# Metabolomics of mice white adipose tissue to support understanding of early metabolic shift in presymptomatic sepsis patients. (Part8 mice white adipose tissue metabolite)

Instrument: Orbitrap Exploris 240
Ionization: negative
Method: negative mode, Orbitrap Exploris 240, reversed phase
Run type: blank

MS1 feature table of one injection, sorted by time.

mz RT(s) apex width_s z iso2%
535.807 595 3.0e4 11 - -
365.885 595 2.9e4 5 - -
557.871 595 2.9e4 5 - -
306.859 595 2.3e4 5 - -
83.931 596 5.1e4 18 - -
241.914 596 4.7e4 22 - -
284.878 596 4.0e4 10 - -
124.891 596 3.7e4 6 - -
131.944 596 3.4e4 19 - -
261.881 596 3.1e4 9 - -
494.816 596 3.0e4 7 - -
136.906 596 3.0e4 33 - -
388.890 596 2.9e4 8 - -
454.135 596 2.5e4 9 - -
257.919 597 5.2e4 52 - -
342.854 597 4.8e4 120 - -
223.951 597 3.9e4 11 - -
328.891 597 3.4e4 9 - -
275.879 597 3.0e4 7 - -
790.695 597 2.8e4 13 - -
158.939 597 4.2e4 62 - -
394.817 597 4.1e4 19 - -
266.897 598 3.7e4 21 - -
147.939 598 3.6e4 9 - -
522.777 598 2.8e4 4 - -
793.690 599 4.2e4 59 - -
766.694 599 4.1e4 5 - -
690.750 599 3.8e4 5 - -
165.844 599 3.8e4 5 - -
186.934 599 3.6e4 63 - -
582.881 599 3.3e4 5 - -
619.017 600 7.5e4 3 - -
136.984 600 4.8e4 17 - -
187.098 600 3.9e4 5 - -
308.864 600 3.9e4 28 - -
678.796 600 3.8e4 6 - -
203.074 600 3.5e4 9 - -
592.763 600 2.5e4 6 - -
451.808 600 2.5e4 8 - -
223.901 601 1.1e5 18 - -
278.889 601 5.6e4 24 - -
221.842 601 2.4e4 5 - -
468.816 601 3.5e4 19 - -
538.801 601 3.4e4 28 - -
119.033 601 3.0e4 7 - -
475.175 602 6.0e4 5 - -
179.903 602 3.2e4 5 - -
236.920 602 2.9e4 8 - -
341.076 603 7.1e4 3 - -
485.130 603 6.4e4 6 - -
553.118 603 5.4e4 4 - -
175.961 603 3.7e4 5 - -
319.890 603 3.3e4 4 - -
100.953 603 3.3e4 21 - -
450.842 603 3.2e4 3 - -
306.908 603 2.8e4 9 - -
256.921 603 2.8e4 9 - -
186.113 603 2.6e4 8 - -
507.834 603 2.6e4 5 - -
390.098 603 6.8e4 3 - -
155.897 603 4.8e4 83 - -
424.178 603 4.5e4 7 - -
621.105 603 4.1e4 3 - -
557.871 603 3.6e4 31 - -
132.923 603 3.5e4 6 - -
517.779 603 3.2e4 20 - -
594.838 603 3.0e4 10 - -
123.911 603 3.0e4 7 - -
180.919 603 2.6e4 18 - -
219.950 604 8.8e4 3 - -
102.934 604 6.8e4 6 - -
164.895 604 4.8e4 81 - -
209.919 604 4.2e4 23 - -
305.910 604 4.0e4 12 - -
343.893 604 3.4e4 23 - -
262.888 604 3.2e4 11 - -
477.778 604 3.1e4 17 - -
89.941 604 3.1e4 14 - -
204.897 604 2.8e4 11 - -
148.939 604 2.8e4 4 - -
344.864 604 2.8e4 12 - -
330.899 604 2.7e4 4 - -
402.852 604 2.3e4 5 - -
349.867 605 4.8e4 53 - -
404.954 605 3.4e4 11 - -
306.859 605 3.1e4 6 - -
414.851 605 4.6e4 53 - -
474.781 605 4.2e4 69 - -
141.936 605 3.8e4 30 - -
202.929 605 3.3e4 25 - -
488.778 605 2.7e4 6 - -
618.736 605 2.5e4 8 - -
284.878 606 4.3e4 7 - -
372.900 606 4.0e4 11 - -
384.874 606 3.5e4 5 - -
328.891 606 3.5e4 15 - -
136.906 606 2.7e4 3 - -
611.718 606 2.7e4 5 - -
494.815 606 2.6e4 3 - -
294.954 607 5.2e4 220 - -
224.909 607 3.9e4 55 - -
167.924 607 2.5e4 4 - -
598.778 607 2.5e4 5 - -
462.878 607 7.9e4 66 - -
206.855 607 5.7e4 68 - -
289.895 607 5.1e4 101 - -
294.880 607 4.2e4 26 - -
507.876 607 3.4e4 15 - -
319.889 607 2.8e4 3 - -
214.880 607 2.8e4 9 - -
230.905 607 2.5e4 5 - -
147.939 608 3.5e4 13 - -
330.827 608 3.3e4 11 - -
262.911 608 2.9e4 7 - -
102.933 609 6.8e4 5 - -
166.994 609 2.9e4 9 - -
119.033 609 2.8e4 7 - -
522.777 609 2.8e4 7 - -
365.884 609 2.4e4 5 - -
518.831 609 4.0e4 22 - -
261.881 609 3.6e4 9 - -
327.906 609 3.4e4 24 - -
550.799 609 3.3e4 8 - -
455.787 609 2.9e4 8 - -
350.858 609 2.4e4 7 - -
191.932 611 5.2e4 20 - -
142.929 611 3.8e4 9 - -
201.867 611 3.5e4 4 - -
260.902 611 3.1e4 43 - -
186.853 611 3.0e4 9 - -
602.765 611 2.6e4 5 - -
594.837 611 3.0e4 3 - -
451.808 612 2.7e4 7 - -
464.879 612 2.3e4 7 - -
617.768 613 4.4e4 38 - -
669.749 613 3.5e4 31 - -
302.874 613 3.3e4 5 - -
100.953 613 3.2e4 8 - -
128.871 613 2.7e4 9 - -
426.103 613 2.6e4 12 - -
219.951 613 9.3e4 9 - -
102.934 613 7.8e4 6 - -
102.957 613 3.3e4 15 - -
608.736 613 2.9e4 4 - -
388.890 613 2.9e4 8 - -
162.933 614 3.5e4 4 - -
214.926 614 2.9e4 7 - -
220.945 614 2.8e4 4 - -
494.816 614 2.6e4 3 - -
446.833 614 2.6e4 9 - -
365.884 615 3.5e4 14 - -
223.951 615 3.2e4 7 - -
261.889 615 3.1e4 5 - -
181.907 615 3.0e4 14 - -
189.940 615 2.4e4 9 - -
515.823 615 4.1e4 39 - -
325.906 615 4.0e4 16 - -
672.780 615 3.7e4 35 - -
394.818 615 3.5e4 3 - -
778.711 615 3.2e4 12 - -
319.890 615 2.5e4 4 - -
115.957 615 2.4e4 3 - -
200.859 616 9.3e4 5 - -
165.844 616 5.1e4 56 - -
407.187 616 4.6e4 4 - -
173.876 616 4.1e4 17 - -
285.853 616 4.0e4 13 - -
308.864 616 3.9e4 24 - -
165.894 616 3.9e4 15 - -
271.874 616 3.7e4 15 - -
793.691 616 3.5e4 17 - -
292.883 616 3.1e4 4 - -
132.923 616 3.0e4 7 - -
493.819 616 2.7e4 11 - -
339.186 616 2.3e4 3 - -
127.942 617 5.1e4 70 - -
171.947 617 5.0e4 6 - -
463.890 617 3.9e4 38 - -
157.863 617 3.7e4 13 - -
222.841 617 3.7e4 5 - -
131.944 617 3.7e4 19 - -
146.884 617 3.3e4 9 - -
246.908 617 3.1e4 7 - -
299.259 617 4.4e4 5 - -
444.182 617 3.3e4 10 - -
575.975 617 3.2e4 7 - -
251.915 617 3.0e4 5 - -
556.720 617 2.8e4 9 - -
219.845 618 5.1e4 25 - -
464.803 618 4.6e4 220 - -
130.984 618 3.9e4 28 - -
690.750 618 3.6e4 13 - -
136.906 618 3.4e4 14 - -
147.935 618 3.3e4 13 - -
464.164 618 3.1e4 15 - -
744.784 618 2.9e4 22 - -
274.960 619 4.5e4 70 - -
553.876 619 3.8e4 13 - -
860.677 619 3.5e4 20 - -
538.826 619 3.4e4 22 - -
